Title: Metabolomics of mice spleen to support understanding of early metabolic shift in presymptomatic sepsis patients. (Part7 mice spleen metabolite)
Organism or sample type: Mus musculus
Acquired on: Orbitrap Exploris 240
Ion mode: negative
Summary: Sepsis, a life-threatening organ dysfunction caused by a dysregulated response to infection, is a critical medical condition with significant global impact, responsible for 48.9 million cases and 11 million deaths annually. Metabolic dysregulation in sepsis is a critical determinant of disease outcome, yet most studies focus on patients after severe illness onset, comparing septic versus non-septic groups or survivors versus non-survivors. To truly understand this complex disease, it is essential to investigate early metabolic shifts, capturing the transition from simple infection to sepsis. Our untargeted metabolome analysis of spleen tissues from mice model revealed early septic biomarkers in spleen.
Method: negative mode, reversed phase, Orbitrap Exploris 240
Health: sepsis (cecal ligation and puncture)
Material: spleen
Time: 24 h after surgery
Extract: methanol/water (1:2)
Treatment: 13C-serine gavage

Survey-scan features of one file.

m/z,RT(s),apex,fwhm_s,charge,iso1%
867.923,393,1.0e5,3,1,50
457.191,393,8.3e4,4,-,-
102.949,394,3.0e5,7,-,-
594.351,394,1.2e5,3,-,-
366.180,394,2.8e5,3,-,-
447.074,394,2.4e5,3,-,-
416.144,394,1.9e5,3,-,-
833.957,394,1.8e5,3,2,83
633.363,394,1.6e5,3,-,-
334.178,394,1.6e5,4,-,-
573.764,394,1.3e5,3,-,-
437.045,394,1.2e5,3,-,-
402.076,394,1.1e5,3,-,-
370.138,394,1.0e5,3,-,-
430.181,394,9.7e4,5,-,-
389.186,394,9.2e4,2,-,-
574.383,395,3.7e5,3,1,33
316.188,395,3.4e5,5,1,14
571.314,395,3.1e5,3,-,-
538.245,395,2.4e5,3,2,51
427.060,395,1.9e5,3,-,-
472.058,395,1.8e5,3,1,26
395.123,395,1.5e5,3,-,-
654.334,395,1.4e5,3,-,-
725.410,395,1.3e5,3,-,-
417.031,395,1.0e5,3,-,-
627.294,395,7.1e4,4,-,-
576.239,396,5.7e5,3,1,36
343.096,396,5.1e5,3,-,-
357.164,396,4.7e5,3,1,12
311.159,396,3.8e5,3,-,-
456.295,396,3.4e5,2,-,-
375.171,396,3.3e5,3,1,17
645.811,396,3.2e5,3,2,67
368.036,396,2.8e5,3,-,-
544.372,396,2.4e5,3,-,-
403.200,396,2.0e5,5,1,28
333.068,396,1.9e5,3,-,-
342.088,396,1.9e5,3,-,-
386.099,396,1.9e5,3,-,-
372.099,396,1.8e5,3,-,-
370.033,396,1.7e5,3,-,-
384.100,396,1.6e5,3,-,-
345.096,396,1.4e5,3,-,-
411.084,396,1.4e5,3,-,-
369.044,396,1.3e5,3,-,-
279.148,396,1.3e5,3,-,-
379.146,396,1.2e5,3,-,-
244.169,396,1.2e5,3,-,-
489.027,396,1.1e5,3,-,-
359.141,396,9.6e4,3,-,-
401.071,396,8.4e4,3,-,-
371.041,396,8.4e4,3,-,-
485.224,396,8.2e4,6,-,-
335.065,396,7.4e4,2,-,-
924.431,396,7.1e4,3,2,97
456.081,396,6.8e4,3,-,-
413.204,396,5.1e5,3,1,19
462.200,396,3.0e5,3,-,-
366.146,396,2.7e5,4,-,-
530.356,396,2.0e5,3,-,-
615.445,396,2.0e5,3,-,-
627.409,396,1.6e5,2,-,-
272.162,396,1.5e5,3,-,-
558.388,396,1.5e5,2,-,-
439.254,396,1.2e5,3,-,-
647.379,396,1.1e5,3,-,-
645.420,396,9.2e4,6,-,-
631.404,396,8.3e4,3,-,-
400.170,396,6.9e4,5,-,-
530.187,397,5.7e5,3,1,23
479.190,397,3.7e5,3,1,21
517.196,397,2.7e5,3,-,-
452.171,397,2.3e5,3,1,21
416.194,397,2.0e5,3,-,-
475.177,397,1.9e5,3,-,-
485.259,397,1.5e5,3,-,-
497.223,397,1.5e5,3,-,-
314.209,397,1.4e5,3,-,-
378.203,397,1.4e5,2,-,-
360.214,397,1.3e5,3,-,-
419.207,397,1.2e5,3,1,29
467.261,397,1.1e5,3,-,-
383.230,397,8.1e4,3,-,-
429.236,397,7.6e4,3,-,-
555.315,398,2.6e5,3,1,31
519.208,398,1.9e5,3,-,-
350.185,398,1.1e5,3,-,-
468.210,398,8.4e4,3,-,-
513.267,398,7.6e4,3,-,-
428.202,398,7.4e4,3,-,-
348.193,398,7.1e4,3,-,-
259.130,398,4.5e5,5,-,-
390.204,398,4.2e5,5,1,17
373.123,398,1.5e5,3,-,-
229.119,398,7.4e4,3,-,-
504.197,398,6.4e4,4,-,-
292.130,399,3.2e5,3,-,-
334.123,399,3.1e5,3,1,17
279.084,399,2.5e5,3,-,-
440.201,399,1.9e5,3,-,-
474.189,399,9.8e4,3,-,-
316.151,399,6.8e4,3,-,-
391.220,400,4.1e5,3,1,17
598.271,400,3.7e5,3,1,31
520.255,400,3.2e5,3,1,24
241.119,400,3.0e5,3,1,13
360.196,400,2.8e5,3,1,16
655.441,400,2.7e5,3,-,-
484.278,400,2.2e5,3,1,25
316.188,400,1.9e5,3,-,-
428.288,400,1.7e5,3,-,-
494.223,400,1.6e5,3,-,-
547.274,400,1.5e5,3,-,-
441.236,400,1.3e5,3,-,-
396.212,400,1.3e5,3,-,-
414.186,400,1.2e5,3,-,-
428.149,400,1.1e5,3,-,-
573.764,400,1.0e5,3,-,-
260.104,400,1.0e5,3,-,-
543.262,400,9.1e4,4,-,-
792.473,400,8.7e4,3,1,39
464.199,400,8.4e4,3,-,-
355.112,400,7.6e4,2,-,-
159.066,400,7.0e4,4,-,-
428.252,400,6.5e4,3,-,-
954.803,400,2.6e5,3,3,173
380.230,400,1.8e5,6,1,17
344.183,400,1.4e5,7,-,-
590.357,400,9.2e4,3,-,-
508.314,400,7.1e4,3,-,-
357.164,401,2.7e5,3,-,-
586.267,401,1.8e5,2,-,-
343.096,401,1.8e5,3,-,-
311.159,401,1.3e5,3,-,-
916.460,401,1.3e5,3,3,200
883.936,401,1.1e5,3,2,82
443.288,401,9.9e4,3,-,-
386.098,401,8.0e4,3,-,-
411.083,401,7.6e4,3,-,-
378.065,402,5.1e5,3,-,-
364.188,402,4.0e5,3,-,-
539.291,402,3.9e5,3,-,-
409.106,402,2.8e5,3,-,-
368.036,402,1.5e5,3,-,-
380.062,402,1.5e5,3,-,-
591.232,402,1.3e5,4,-,-
370.033,402,6.8e4,3,-,-
330.204,402,5.4e5,3,1,16
430.006,402,3.6e5,3,-,-
444.197,402,2.4e5,3,-,-
395.037,402,1.2e5,3,-,-
432.003,402,1.2e5,3,-,-
363.100,402,1.1e5,3,-,-
419.977,402,9.4e4,3,-,-
478.181,402,8.6e4,3,-,-
835.397,403,6.7e4,3,-,-
405.251,404,3.6e5,4,1,23
102.949,404,3.1e5,15,-,-
412.165,404,1.3e5,3,-,-
225.008,404,9.8e4,7,-,-
427.256,404,8.8e4,3,-,-
580.772,404,8.4e4,3,2,59
376.188,404,7.9e4,3,-,-
332.162,404,7.9e4,3,-,-
331.907,404,7.8e4,5,-,-
316.167,404,4.6e5,3,-,-
490.181,404,1.9e5,3,-,-
121.029,404,1.7e5,3,-,-
227.104,404,1.2e5,5,-,-
350.172,404,1.1e5,3,-,-
341.935,404,1.0e5,5,-,-
371.230,404,8.4e4,4,-,-
545.253,404,8.3e4,3,2,57
243.135,405,4.0e5,3,-,-
492.197,405,1.6e5,3,-,-
357.128,405,1.5e5,3,-,-
334.177,405,1.2e5,3,-,-
414.180,405,1.1e5,3,-,-
300.136,405,1.1e5,3,-,-
452.238,405,8.4e4,3,-,-
401.241,405,8.0e4,3,-,-
275.105,405,7.5e4,3,-,-
374.222,405,7.4e4,3,-,-
327.118,405,7.4e4,3,-,-
399.261,406,3.1e5,3,1,19
660.280,406,3.0e5,3,1,35
320.162,406,2.6e5,3,-,-
391.149,406,2.3e5,3,-,-
644.208,406,1.0e5,3,-,-
435.056,406,9.1e4,3,-,-
307.130,406,2.1e5,3,-,-
377.081,406,1.6e5,3,-,-
372.214,406,1.3e5,3,-,-
305.118,406,8.9e4,4,-,-
162.839,407,2.5e5,10,-,-
331.141,407,1.2e5,2,-,-
185.845,407,9.3e4,9,-,-
159.066,407,7.2e4,5,-,-
699.355,407,7.1e4,3,-,-
513.255,408,4.6e5,4,1,27
160.842,408,2.8e5,9,-,-
126.881,408,2.5e5,40,-,-
170.871,408,2.3e5,9,-,-
435.238,408,2.2e5,3,1,21
462.257,408,1.7e5,3,-,-
344.219,408,1.6e5,3,-,-
172.868,408,1.6e5,44,-,-
183.848,408,1.4e5,9,-,-
445.267,408,1.0e5,3,-,-
164.836,408,1.0e5,9,-,-
383.230,408,8.9e4,4,1,29
458.213,408,8.6e4,3,-,-
360.194,408,7.1e4,5,-,-
364.201,408,2.1e5,3,-,-
128.878,408,1.8e5,22,-,-
391.220,408,1.4e5,3,-,-
219.845,408,7.5e4,9,-,-
205.840,408,7.4e4,9,-,-
201.889,408,6.7e4,9,-,-
256.955,408,6.6e4,36,-,-
293.114,409,3.1e5,3,-,-
461.089,409,1.6e5,3,-,-
451.061,409,9.6e4,3,-,-
384.154,409,7.7e4,3,-,-
348.156,409,7.4e4,3,-,-
430.160,409,6.8e4,3,-,-
606.388,410,3.7e5,3,1,28
357.214,410,2.7e5,6,1,14
531.186,410,9.1e4,3,1,22
563.124,410,7.5e4,3,-,-
345.143,410,5.1e5,3,-,-
330.204,410,4.6e5,3,1,19
592.372,410,3.9e5,3,-,-
367.052,410,3.2e5,3,-,-
886.395,410,3.2e5,2,1,68
413.131,410,2.3e5,3,1,25
313.133,410,2.2e5,3,-,-
428.202,410,2.2e5,3,-,-
445.068,410,2.2e5,3,1,23
418.084,410,2.1e5,3,-,-
420.083,410,2.0e5,3,-,-
523.011,410,1.6e5,3,-,-
393.125,410,1.5e5,3,-,-
563.194,410,1.5e5,2,-,-
609.237,410,1.5e5,2,-,-
376.073,410,1.4e5,3,-,-
608.231,410,1.3e5,2,-,-
362.133,410,1.2e5,3,-,-
903.496,410,1.2e5,3,2,82
577.301,410,1.0e5,3,-,-
513.055,410,1.0e5,3,-,-
594.331,410,1.0e5,3,-,-
444.197,410,1.0e5,3,-,-
340.151,410,8.1e4,3,-,-
321.163,410,7.9e4,3,-,-
369.049,410,7.6e4,3,-,-
381.076,410,7.5e4,3,-,-
475.101,410,7.2e4,3,-,-
591.000,410,7.0e4,3,-,-
300.193,411,4.7e5,3,1,15
402.021,411,4.4e5,3,1,39
406.084,411,2.9e5,3,-,-
856.426,411,2.1e5,2,-,-
490.065,411,1.3e5,3,-,-
435.056,411,1.2e5,4,-,-
230.140,411,1.0e5,3,-,-
414.186,411,1.0e5,3,-,-
410.054,411,9.3e4,3,-,-
407.113,411,8.0e4,3,-,-
236.979,411,7.5e4,5,-,-
425.028,411,7.2e4,3,-,-
614.239,412,5.3e5,3,1,36
641.258,412,4.6e5,3,1,28
340.224,412,3.1e5,3,1,19
637.246,412,2.6e5,3,1,33
578.262,412,2.1e5,3,1,34
570.222,412,1.8e5,3,-,-
673.313,412,1.4e5,3,-,-
498.341,412,1.1e5,3,-,-
723.185,412,9.8e4,3,-,-
713.157,412,8.9e4,3,-,-
311.943,412,8.8e4,3,-,-
357.948,412,8.2e4,3,-,-
301.914,412,7.3e4,2,-,-
347.919,412,6.8e4,3,-,-
329.953,412,6.7e4,3,-,-
937.458,412,3.2e5,3,1,60
454.217,412,8.4e4,3,-,-
371.230,413,1.1e5,5,-,-
844.446,413,9.5e4,2,2,84
172.098,413,8.8e4,5,-,-
502.268,413,7.0e4,2,-,-
545.252,414,5.2e5,3,1,32
350.151,414,2.4e5,3,-,-
357.128,414,2.4e5,3,-,-
289.141,414,2.2e5,3,-,-
362.209,414,1.6e5,3,-,-
673.819,414,1.3e5,5,2,64
138.907,414,1.2e5,54,-,-
243.135,414,1.1e5,3,-,-
562.268,414,3.1e5,3,1,36
229.874,414,1.3e5,10,-,-
661.405,414,1.0e5,3,-,-
617.331,414,8.3e4,3,-,-
456.063,415,3.5e5,3,1,19
446.034,415,2.1e5,3,-,-
461.089,416,2.1e5,3,1,23
430.160,416,1.8e5,3,-,-
372.214,416,1.5e5,9,1,18
451.060,416,1.3e5,3,-,-
384.154,416,1.1e5,3,-,-
348.193,416,8.0e4,4,-,-
416.092,416,7.4e4,3,-,-
485.223,416,6.5e4,3,-,-
358.198,416,1.3e5,4,1,17
344.219,416,1.3e5,8,-,-
723.336,416,1.1e5,3,1,45
659.415,416,1.0e5,3,-,-
791.324,416,7.8e4,3,-,-
713.307,416,7.3e4,3,1,48
384.175,417,1.8e5,3,-,-
274.166,417,9.4e4,3,-,-
378.203,417,8.9e4,3,-,-
333.178,417,8.8e4,3,-,-
471.207,417,7.4e4,5,-,-
202.108,418,2.0e5,3,-,-
827.882,418,9.4e4,4,2,86
427.256,418,9.3e4,5,-,-
494.155,418,7.6e4,3,-,-
459.283,418,5.2e5,3,1,24
413.277,418,3.8e5,3,-,-
386.154,418,2.2e5,2,-,-
472.260,418,1.9e5,3,-,-
211.109,418,8.9e4,3,-,-
359.089,418,8.9e4,3,-,-
390.019,418,7.4e4,3,-,-
756.524,419,3.7e5,3,1,46
272.162,419,2.5e5,3,-,-
615.409,419,1.7e5,2,-,-
498.330,419,1.3e5,3,-,-
146.961,419,8.5e4,130,-,-
410.227,420,4.3e5,3,1,25
171.066,420,3.6e5,3,1,9
442.165,420,3.4e5,3,1,22
76.166,420,3.1e5,2,-,-
441.157,420,2.7e5,3,-,-
478.215,420,2.3e5,3,1,20
432.136,420,1.8e5,3,-,-
468.113,420,1.7e5,3,-,-
431.128,420,1.7e5,3,-,-
488.170,420,1.7e5,3,1,22
396.159,420,1.6e5,3,1,17
395.151,420,1.6e5,3,-,-
478.142,420,1.6e5,3,-,-
487.162,420,1.5e5,3,-,-
427.217,420,1.2e5,3,-,-
334.177,420,1.2e5,3,-,-
437.162,420,1.1e5,3,-,-
471.168,420,1.1e5,3,-,-
510.151,420,1.1e5,3,1,47
556.158,420,1.1e5,3,-,-
127.076,420,9.2e4,3,-,-
92.920,420,9.1e4,48,-,-
470.110,420,8.0e4,5,-,-
203.082,420,7.8e4,5,-,-
872.956,420,4.6e5,3,2,77
350.151,420,3.3e5,3,-,-
401.223,420,2.9e5,3,1,17
199.043,420,8.7e4,3,-,-
196.025,420,7.5e4,3,-,-
509.161,420,7.2e4,3,-,-
173.082,421,5.0e5,3,-,-
244.985,421,2.5e5,4,-,-
376.224,422,2.5e5,5,1,19
180.989,422,1.5e5,3,-,-
734.850,422,1.3e5,3,2,82
458.212,422,1.1e5,3,-,-
380.196,422,6.7e4,3,-,-
274.112,422,1.5e5,3,-,-
490.217,422,1.1e5,3,-,-
374.210,422,1.1e5,4,-,-
591.208,422,6.9e4,3,-,-
303.102,422,6.7e4,3,-,-
557.331,423,1.6e5,3,1,37
273.146,423,6.5e4,3,-,-
182.989,424,8.0e4,9,-,-
285.080,424,7.2e4,3,-,-
441.308,425,2.2e5,3,-,-
596.292,425,1.9e5,3,1,24
545.294,425,1.1e5,3,-,-
528.305,425,8.9e4,3,-,-
255.088,425,7.1e4,3,-,-
555.302,425,6.8e4,3,-,-
541.284,425,6.7e4,5,1,28
356.255,426,2.9e5,4,1,19
470.249,426,1.2e5,5,-,-
690.276,426,1.2e5,4,1,40
518.276,426,1.1e5,3,-,-
230.986,426,9.7e4,3,-,-
